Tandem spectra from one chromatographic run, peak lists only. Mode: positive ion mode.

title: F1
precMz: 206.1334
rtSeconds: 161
mz: [86.094, 102.052, 170.110, 188.106, 188.130, 189.127, 190.055]
y: [3418, 1276, 3521, 3418, 10000, 4132, 5357]

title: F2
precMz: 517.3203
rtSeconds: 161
mz: [174.116, 218.142, 262.161, 306.193, 350.220, 394.243, 438.278, 482.298, 500.308, 501.311]
y: [2269, 2761, 3423, 3276, 1974, 1743, 1343, 2119, 10000, 3157]

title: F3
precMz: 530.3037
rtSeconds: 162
mz: [160.096, 248.153, 292.177, 293.177, 336.206, 380.230, 417.272, 468.285, 486.292, 514.286]
y: [4217, 4636, 10000, 4831, 8405, 7263, 4412, 4469, 4329, 3881]

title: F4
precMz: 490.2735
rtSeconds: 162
mz: [103.040, 133.085, 175.092, 235.122, 279.154, 303.142, 435.742, 444.268, 473.266, 474.269]
y: [2294, 1425, 1361, 1372, 1211, 1190, 965, 1190, 10000, 3098]

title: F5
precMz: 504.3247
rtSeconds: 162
mz: [89.059, 103.040, 133.086, 177.109, 235.095, 265.167, 351.217, 459.281, 460.280, 486.293]
y: [470, 678, 2236, 711, 449, 892, 465, 10000, 2429, 3095]

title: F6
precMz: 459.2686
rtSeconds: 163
mz: [89.058, 117.089, 133.085, 134.088, 177.112, 178.116, 221.137, 309.186, 415.252, 443.262]
y: [3902, 1016, 10000, 1335, 5054, 860, 2317, 1256, 1648, 1730]

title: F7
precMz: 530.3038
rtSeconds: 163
mz: [204.124, 248.147, 292.175, 293.176, 336.203, 337.212, 380.221, 381.233, 486.294, 487.290]
y: [2087, 3247, 10000, 2729, 6957, 1407, 2889, 1416, 3409, 1398]

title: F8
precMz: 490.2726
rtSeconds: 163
mz: [103.039, 175.097, 177.115, 191.094, 221.136, 396.288, 403.311, 455.239, 473.260, 474.269]
y: [3160, 2329, 2656, 1725, 1901, 1335, 1234, 1486, 10000, 2757]

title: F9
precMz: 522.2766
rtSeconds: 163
mz: [133.083, 164.003, 172.142, 261.014, 261.131, 459.334, 502.184, 519.042, 519.323, 520.315]
y: [8251, 10000, 6641, 7522, 7376, 8764, 7009, 7155, 6939, 8834]

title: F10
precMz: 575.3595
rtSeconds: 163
mz: [190.107, 204.123, 248.150, 292.178, 336.200, 366.214, 380.227, 530.319, 531.314, 560.324]
y: [829, 1190, 2612, 2866, 3850, 788, 1368, 10000, 2197, 651]

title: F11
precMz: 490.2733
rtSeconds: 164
mz: [89.059, 103.039, 133.084, 147.069, 177.113, 259.101, 307.176, 367.202, 473.257, 474.264]
y: [698, 3096, 803, 639, 1152, 496, 605, 563, 10000, 1619]

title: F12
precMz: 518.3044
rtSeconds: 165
mz: [103.041, 258.136, 297.158, 317.036, 365.216, 471.293, 473.257, 500.312, 501.344, 509.988]
y: [7952, 5267, 5172, 5560, 5026, 4782, 10000, 9271, 4782, 4733]

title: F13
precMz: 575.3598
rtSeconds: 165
mz: [204.119, 248.144, 269.029, 336.203, 344.179, 369.948, 391.200, 530.313, 531.299, 560.331]
y: [3865, 4167, 4167, 4167, 4280, 3750, 3523, 7993, 4507, 10000]

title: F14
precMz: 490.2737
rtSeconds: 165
mz: [87.042, 103.041, 133.086, 177.107, 191.100, 212.100, 221.139, 456.267, 473.258, 474.263]
y: [1080, 2038, 2354, 823, 1023, 837, 994, 1381, 10000, 2189]

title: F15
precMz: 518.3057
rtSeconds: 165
mz: [103.042, 119.078, 129.106, 133.085, 177.113, 310.166, 473.257, 500.312, 503.307, 504.307]
y: [815, 629, 716, 4133, 2004, 978, 698, 953, 10000, 2627]

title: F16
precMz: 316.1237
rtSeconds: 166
mz: [89.063, 99.115, 145.066, 159.091, 201.108, 208.101, 219.115, 255.077, 261.158, 275.163]
y: [6665, 7031, 7827, 5723, 6592, 6304, 5146, 10000, 5220, 5361]

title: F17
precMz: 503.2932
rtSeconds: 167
mz: [89.062, 103.039, 131.071, 133.086, 134.094, 177.112, 265.159, 309.192, 459.278, 487.286]
y: [3042, 933, 891, 10000, 1005, 5482, 1391, 896, 1312, 1391]

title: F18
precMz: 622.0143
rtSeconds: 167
mz: [204.122, 248.149, 292.176, 336.209, 380.229, 424.258, 574.343, 575.350, 604.345, 620.415]
y: [2030, 1161, 1737, 3104, 4628, 2710, 10000, 5358, 1444, 1659]

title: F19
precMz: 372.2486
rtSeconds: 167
mz: [131.117, 161.120, 228.121, 246.152, 293.168, 337.205, 347.995, 355.240, 370.120, 372.248]
y: [1927, 2192, 1711, 2000, 1566, 1663, 1638, 10000, 1976, 3083]

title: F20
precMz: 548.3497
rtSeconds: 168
mz: [89.064, 131.068, 133.081, 133.111, 177.109, 503.298, 504.307, 505.303, 530.302, 548.353]
y: [249, 279, 743, 237, 295, 1361, 532, 224, 662, 10000]

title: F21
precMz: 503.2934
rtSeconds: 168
mz: [89.061, 133.086, 177.111, 178.112, 221.138, 327.201, 459.286, 485.291, 487.290, 503.300]
y: [1688, 5410, 2094, 1234, 920, 574, 530, 473, 1349, 10000]

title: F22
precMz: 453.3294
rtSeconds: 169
mz: [86.098, 200.139, 226.105, 241.087, 322.250, 323.246, 434.724, 435.330, 446.262, 451.241]
y: [3899, 3390, 3433, 4874, 3771, 4493, 4363, 10000, 4704, 6058]

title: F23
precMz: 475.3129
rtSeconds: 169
mz: [175.098, 193.067, 221.125, 301.678, 368.182, 373.136, 407.001, 432.224, 454.191, 459.289]
y: [4260, 4518, 6066, 9163, 4647, 4905, 4647, 6388, 5871, 10000]

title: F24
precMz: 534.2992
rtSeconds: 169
mz: [103.039, 133.086, 147.063, 177.117, 191.088, 221.136, 265.167, 473.254, 517.286, 518.290]
y: [2609, 1824, 821, 659, 796, 987, 1091, 689, 10000, 2587]

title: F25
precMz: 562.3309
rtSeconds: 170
mz: [97.067, 133.082, 172.099, 213.097, 221.126, 279.944, 367.198, 517.277, 543.298, 562.339]
y: [536, 597, 622, 524, 524, 811, 640, 1743, 975, 10000]

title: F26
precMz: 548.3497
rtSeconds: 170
mz: [164.924, 175.100, 176.041, 279.120, 281.172, 298.147, 325.225, 503.314, 526.988, 527.530]
y: [5686, 7262, 5481, 5549, 6098, 6030, 6987, 9184, 10000, 6373]

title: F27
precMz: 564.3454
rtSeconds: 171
mz: [89.059, 133.086, 175.097, 177.111, 265.164, 547.332, 548.336, 549.333, 561.246, 562.339]
y: [557, 3035, 391, 1887, 591, 10000, 3265, 632, 471, 1368]

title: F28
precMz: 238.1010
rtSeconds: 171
mz: [120.081, 192.036, 192.103, 193.078, 193.115, 207.103, 220.097]
y: [10000, 822, 7944, 1971, 2668, 1766, 1027]

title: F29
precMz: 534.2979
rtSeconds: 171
mz: [127.073, 147.063, 177.114, 279.025, 351.193, 517.291, 519.298, 532.053, 532.259, 532.351]
y: [4072, 4435, 5928, 3911, 4152, 10000, 4477, 6329, 4878, 5122]

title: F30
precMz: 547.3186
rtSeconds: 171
mz: [89.058, 103.036, 131.071, 133.084, 175.098, 177.110, 218.138, 221.140, 353.214, 503.308]
y: [5341, 3303, 2298, 9969, 2110, 10000, 2373, 4161, 2212, 2067]

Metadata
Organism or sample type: Homo sapiens
Instrument: maXis
Preparation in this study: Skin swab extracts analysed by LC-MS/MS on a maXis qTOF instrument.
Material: skin swab extract
Data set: skin swabs
Tags: skin swabs, lesions
Accession: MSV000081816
